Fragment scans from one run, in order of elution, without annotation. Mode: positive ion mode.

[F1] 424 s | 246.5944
> (124.0893, 11)
> (131.0480, 14)
> (139.0582, 12)
> (175.0362, 28)
> (177.0599, 11)
> (184.0379, 22)
> (189.0519, 100)
> (193.0493, 12)
> (203.0599, 16)
> (206.0400, 19)
> (212.0866, 11)
> (213.0548, 19)
> (213.0972, 16)
> (225.0603, 15)
> (229.0871, 25)
> (234.0618, 14)
> (235.0867, 36)
> (243.0944, 12)

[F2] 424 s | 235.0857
> (124.0281, 9)
> (146.0200, 10)
> (157.0243, 13)
> (160.0268, 9)
> (160.0864, 9)
> (166.0255, 20)
> (175.0340, 47)
> (183.0811, 12)
> (184.0367, 69)
> (194.0696, 11)
> (203.0358, 13)
> (203.0669, 60)
> (207.0524, 12)
> (212.0687, 13)
> (214.0510, 14)
> (221.0723, 15)
> (226.0850, 30)
> (235.0861, 100)

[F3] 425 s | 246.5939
> (131.0463, 29)
> (152.8146, 14)
> (154.0693, 18)
> (166.0258, 20)
> (175.0352, 34)
> (184.0448, 15)
> (189.0565, 100)
> (190.0558, 15)
> (191.0580, 15)
> (202.0427, 16)
> (203.0691, 28)
> (224.0765, 19)
> (227.9411, 17)
> (230.0893, 16)
> (233.0777, 36)
> (234.0615, 31)
> (240.9316, 23)
> (245.0722, 15)

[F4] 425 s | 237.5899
> (118.8378, 11)
> (129.0290, 15)
> (133.0377, 12)
> (156.0441, 9)
> (166.0277, 9)
> (175.0344, 46)
> (176.0393, 10)
> (177.0263, 10)
> (184.0389, 100)
> (193.0403, 20)
> (203.0661, 88)
> (212.0707, 37)
> (215.0782, 13)
> (217.0762, 9)
> (224.0758, 22)
> (226.0809, 35)
> (226.8579, 11)
> (235.0852, 80)

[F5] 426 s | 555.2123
> (180.0790, 10)
> (213.0522, 11)
> (229.0828, 14)
> (244.0596, 32)
> (257.0819, 12)
> (266.1619, 16)
> (267.1595, 9)
> (272.0561, 100)
> (273.0602, 22)
> (274.0698, 81)
> (275.0714, 11)
> (286.0716, 11)
> (310.1042, 24)
> (338.1024, 36)
> (354.1049, 9)
> (538.1899, 20)
> (552.2004, 9)
> (555.2156, 87)

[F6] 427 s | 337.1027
> (148.1266, 9)
> (161.0528, 6)
> (170.0119, 7)
> (216.9979, 8)
> (229.0842, 10)
> (249.7380, 5)
> (292.0118, 5)
> (294.8614, 6)
> (294.9154, 12)
> (296.8982, 6)
> (307.1110, 6)
> (308.9050, 9)
> (312.8611, 7)
> (314.9287, 6)
> (316.1255, 9)
> (335.0717, 5)
> (335.1208, 39)
> (337.1054, 100)

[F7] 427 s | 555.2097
> (182.1002, 5)
> (244.0602, 38)
> (245.0600, 7)
> (252.1423, 6)
> (266.1505, 23)
> (272.0552, 100)
> (273.0605, 19)
> (274.0715, 43)
> (313.1458, 9)
> (331.9587, 5)
> (338.1039, 12)
> (354.0934, 12)
> (481.1755, 9)
> (512.9761, 6)
> (537.2050, 8)
> (542.2446, 5)
> (553.3464, 5)
> (555.2101, 94)

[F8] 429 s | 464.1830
> (198.9640, 4)
> (200.1099, 5)
> (201.0594, 4)
> (219.1174, 8)
> (222.1031, 11)
> (235.1697, 8)
> (265.0844, 49)
> (266.0884, 13)
> (267.0642, 5)
> (272.0621, 6)
> (273.0671, 7)
> (310.2220, 4)
> (330.3802, 4)
> (368.8589, 6)
> (379.8505, 4)
> (417.0380, 6)
> (423.2081, 4)
> (464.1836, 100)

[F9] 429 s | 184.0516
> (117.9818, 17)
> (124.0371, 17)
> (141.1752, 8)
> (145.9202, 33)
> (152.0273, 13)
> (159.9684, 13)
> (160.9831, 9)
> (161.0174, 16)
> (161.0365, 40)
> (162.1780, 9)
> (163.9683, 11)
> (166.0695, 9)
> (170.0421, 100)
> (171.0376, 15)
> (177.9736, 10)
> (179.0475, 41)
> (181.0134, 12)
> (182.0474, 16)

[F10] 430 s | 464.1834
> (195.9266, 6)
> (222.0864, 11)
> (223.0890, 8)
> (233.0767, 5)
> (259.0953, 9)
> (261.1559, 6)
> (265.0854, 78)
> (266.0886, 18)
> (282.0653, 5)
> (293.1732, 5)
> (300.9241, 5)
> (339.0876, 5)
> (405.1074, 5)
> (425.1290, 5)
> (431.4115, 5)
> (449.2781, 6)
> (458.8784, 5)
> (464.1824, 100)

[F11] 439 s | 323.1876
> (108.0897, 24)
> (159.0352, 25)
> (177.0458, 48)
> (187.1072, 54)
> (195.0612, 25)
> (205.1223, 39)
> (219.0555, 44)
> (228.0415, 25)
> (270.0768, 35)
> (281.0764, 100)
> (286.1552, 24)
> (299.0543, 26)
> (303.1793, 27)
> (314.1805, 62)
> (315.1009, 24)
> (319.0420, 26)
> (321.1519, 56)
> (323.1876, 34)

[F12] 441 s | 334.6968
> (98.9753, 22)
> (133.1004, 19)
> (141.0237, 25)
> (145.1005, 25)
> (147.1164, 40)
> (159.0329, 30)
> (177.0419, 59)
> (185.1337, 24)
> (195.0567, 79)
> (252.1400, 19)
> (263.1477, 22)
> (285.1636, 26)
> (294.1675, 29)
> (314.1829, 86)
> (314.6816, 23)
> (315.1796, 20)
> (323.1884, 100)
> (323.6938, 47)

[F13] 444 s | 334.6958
> (98.9743, 39)
> (131.0819, 21)
> (147.1147, 67)
> (159.0295, 51)
> (159.1205, 25)
> (163.1484, 19)
> (173.1272, 24)
> (177.0415, 81)
> (195.0543, 45)
> (237.0607, 31)
> (237.1321, 27)
> (263.1496, 19)
> (281.1615, 30)
> (296.2450, 26)
> (314.1841, 100)
> (323.1886, 77)
> (323.6903, 41)
> (332.1883, 33)

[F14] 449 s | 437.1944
> (155.0830, 16)
> (181.0992, 21)
> (199.1474, 16)
> (209.0896, 19)
> (227.1066, 16)
> (236.1196, 18)
> (237.1412, 16)
> (251.1433, 17)
> (254.0889, 18)
> (277.1589, 35)
> (321.1808, 16)
> (341.1779, 16)
> (373.1741, 38)
> (377.1376, 36)
> (378.1342, 19)
> (391.1960, 30)
> (419.1790, 44)
> (437.1928, 100)

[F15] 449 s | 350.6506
> (143.0870, 14)
> (159.0322, 35)
> (177.0417, 31)
> (195.0539, 100)
> (200.0613, 18)
> (218.0694, 31)
> (219.0735, 18)
> (220.1230, 12)
> (231.0795, 13)
> (247.0770, 12)
> (254.1192, 11)
> (256.0929, 22)
> (271.1283, 11)
> (272.1168, 15)
> (285.1228, 18)
> (308.0985, 13)
> (349.0591, 15)
> (349.1418, 49)

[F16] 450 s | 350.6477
> (95.0098, 26)
> (128.0659, 32)
> (133.0668, 18)
> (159.0311, 29)
> (177.0439, 44)
> (195.0519, 73)
> (195.1143, 19)
> (200.0581, 52)
> (211.1532, 23)
> (213.0620, 35)
> (218.0716, 100)
> (234.0919, 26)
> (241.0889, 33)
> (243.1865, 17)
> (256.0887, 26)
> (307.1313, 31)
> (313.1886, 18)
> (349.1398, 42)

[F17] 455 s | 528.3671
> (119.0830, 3)
> (133.1005, 3)
> (145.1030, 3)
> (181.0911, 3)
> (185.1336, 3)
> (205.1610, 3)
> (224.1114, 3)
> (226.1222, 3)
> (242.1162, 34)
> (243.1205, 9)
> (311.2351, 4)
> (438.2062, 7)
> (451.3180, 5)
> (508.2527, 3)
> (525.2742, 3)
> (526.2122, 3)
> (526.2722, 5)
> (528.3682, 100)

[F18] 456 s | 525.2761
> (119.0862, 5)
> (159.1167, 6)
> (168.0830, 4)
> (173.1291, 4)
> (184.0632, 4)
> (196.1130, 5)
> (224.1042, 6)
> (229.0844, 5)
> (242.0569, 4)
> (242.1175, 100)
> (243.1195, 19)
> (243.1679, 5)
> (313.1471, 5)
> (397.2767, 5)
> (433.3120, 4)
> (438.2063, 8)
> (509.2544, 5)
> (525.2770, 21)

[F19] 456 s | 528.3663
> (88.9544, 4)
> (181.0965, 4)
> (188.0674, 6)
> (229.0854, 5)
> (242.1167, 100)
> (243.1174, 16)
> (266.1499, 4)
> (284.1633, 5)
> (371.0986, 4)
> (400.8623, 5)
> (425.3546, 7)
> (438.2042, 13)
> (439.2106, 5)
> (443.9201, 3)
> (508.2410, 7)
> (525.2759, 9)
> (526.2609, 17)
> (528.3679, 56)

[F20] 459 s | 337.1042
> (115.0092, 7)
> (133.0212, 9)
> (148.9771, 7)
> (178.0504, 9)
> (185.1005, 9)
> (188.0299, 9)
> (199.1468, 8)
> (273.1603, 30)
> (287.7832, 9)
> (306.1900, 8)
> (306.6850, 9)
> (307.1398, 11)
> (312.9382, 8)
> (314.9218, 8)
> (315.1653, 8)
> (315.1907, 30)
> (335.1251, 10)
> (337.1019, 100)

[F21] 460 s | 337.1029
> (133.0656, 7)
> (141.0232, 7)
> (201.1278, 8)
> (215.0641, 12)
> (233.0678, 11)
> (255.1526, 7)
> (264.1508, 6)
> (273.1639, 15)
> (286.0961, 8)
> (291.8985, 6)
> (294.9154, 6)
> (296.9248, 8)
> (303.9397, 6)
> (306.6915, 8)
> (315.1129, 8)
> (325.0415, 11)
> (335.0413, 6)
> (337.1053, 100)

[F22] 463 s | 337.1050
> (116.9960, 10)
> (163.0779, 17)
> (172.0798, 11)
> (182.0918, 12)
> (207.1813, 15)
> (228.1248, 11)
> (236.1389, 10)
> (264.1599, 20)
> (273.1531, 28)
> (293.9136, 10)
> (306.1836, 16)
> (309.9594, 11)
> (315.1090, 11)
> (315.1839, 36)
> (315.6872, 26)
> (325.1009, 11)
> (335.1341, 61)
> (337.1048, 100)

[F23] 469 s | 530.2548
> (131.0498, 11)
> (188.0434, 9)
> (189.0552, 93)
> (190.0557, 14)
> (203.0684, 24)
> (217.0872, 9)
> (255.1009, 26)
> (269.1132, 10)
> (283.1318, 25)
> (286.0700, 17)
> (287.0781, 18)
> (377.1019, 13)
> (485.1983, 100)
> (486.1998, 38)
> (487.1774, 20)
> (528.1578, 11)
> (528.2106, 28)
> (530.2493, 16)

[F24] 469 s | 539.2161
> (232.1095, 4)
> (234.1275, 11)
> (235.1317, 6)
> (244.0599, 43)
> (245.0629, 8)
> (248.1418, 4)
> (249.1483, 4)
> (250.1604, 23)
> (251.1594, 4)
> (272.0545, 95)
> (273.0583, 19)
> (274.0698, 13)
> (324.0811, 4)
> (481.1719, 5)
> (507.4941, 5)
> (521.2041, 21)
> (522.2103, 17)
> (539.2158, 100)

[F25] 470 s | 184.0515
> (96.9973, 17)
> (117.9758, 24)
> (131.9781, 20)
> (133.9753, 44)
> (141.9542, 18)
> (144.0893, 22)
> (159.9706, 40)
> (160.1066, 24)
> (161.0355, 36)
> (161.1366, 15)
> (162.0110, 16)
> (163.0296, 22)
> (170.0401, 100)
> (177.9769, 42)
> (179.0485, 81)
> (182.0531, 39)
> (184.0539, 43)

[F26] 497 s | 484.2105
> (131.0520, 8)
> (139.8591, 6)
> (173.1017, 7)
> (188.0709, 10)
> (189.0535, 62)
> (196.1093, 8)
> (203.0742, 6)
> (211.0758, 9)
> (217.0861, 7)
> (227.1063, 7)
> (230.0575, 7)
> (242.1175, 100)
> (243.1207, 27)
> (286.0742, 7)
> (337.2549, 8)
> (446.8713, 7)
> (448.9635, 7)
> (484.2058, 21)

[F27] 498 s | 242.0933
> (81.0681, 21)
> (85.0979, 16)
> (131.0429, 17)
> (159.0195, 17)
> (173.0338, 17)
> (177.0444, 18)
> (182.0401, 95)
> (187.0377, 31)
> (189.0555, 18)
> (191.0437, 34)
> (195.0512, 21)
> (200.2009, 38)
> (201.0634, 38)
> (210.0714, 100)
> (218.0647, 22)
> (218.8107, 18)
> (219.0759, 76)
> (242.0897, 25)

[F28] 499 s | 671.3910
> (81.0282, 2)
> (125.0549, 3)
> (239.0707, 2)
> (243.1720, 13)
> (271.0945, 12)
> (308.0797, 2)
> (327.1573, 22)
> (328.1636, 10)
> (345.2386, 43)
> (346.2454, 14)
> (347.2459, 2)
> (349.0556, 4)
> (349.1410, 100)
> (350.1449, 13)
> (367.1516, 29)
> (368.1514, 5)
> (619.3057, 2)

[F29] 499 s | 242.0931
> (88.9910, 10)
> (131.0483, 19)
> (173.0367, 11)
> (177.0424, 23)
> (182.0410, 49)
> (187.0423, 16)
> (189.0556, 23)
> (191.0506, 15)
> (195.0508, 21)
> (200.1992, 21)
> (201.0706, 26)
> (203.1779, 12)
> (210.0716, 100)
> (218.0344, 11)
> (219.0731, 45)
> (223.0508, 10)
> (233.0893, 29)
> (242.0940, 58)

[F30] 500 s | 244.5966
> (153.0314, 16)
> (173.0380, 8)
> (182.0420, 88)
> (183.0473, 8)
> (189.0541, 26)
> (190.0583, 14)
> (191.0461, 37)
> (198.0572, 10)
> (201.0715, 16)
> (210.0718, 100)
> (217.8975, 9)
> (219.0764, 32)
> (220.0804, 9)
> (222.0784, 19)
> (224.0819, 9)
> (229.0873, 12)
> (233.0926, 14)
> (242.0917, 42)

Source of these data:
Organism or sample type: Citrus sinensis
Instrument: maXis 4G
Preparation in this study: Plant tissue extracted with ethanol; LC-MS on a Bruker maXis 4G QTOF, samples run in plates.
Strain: Valencia
Material: Roots
Hlb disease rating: 5
Health: Sick
Genotype: rootstock: Swingle
Title: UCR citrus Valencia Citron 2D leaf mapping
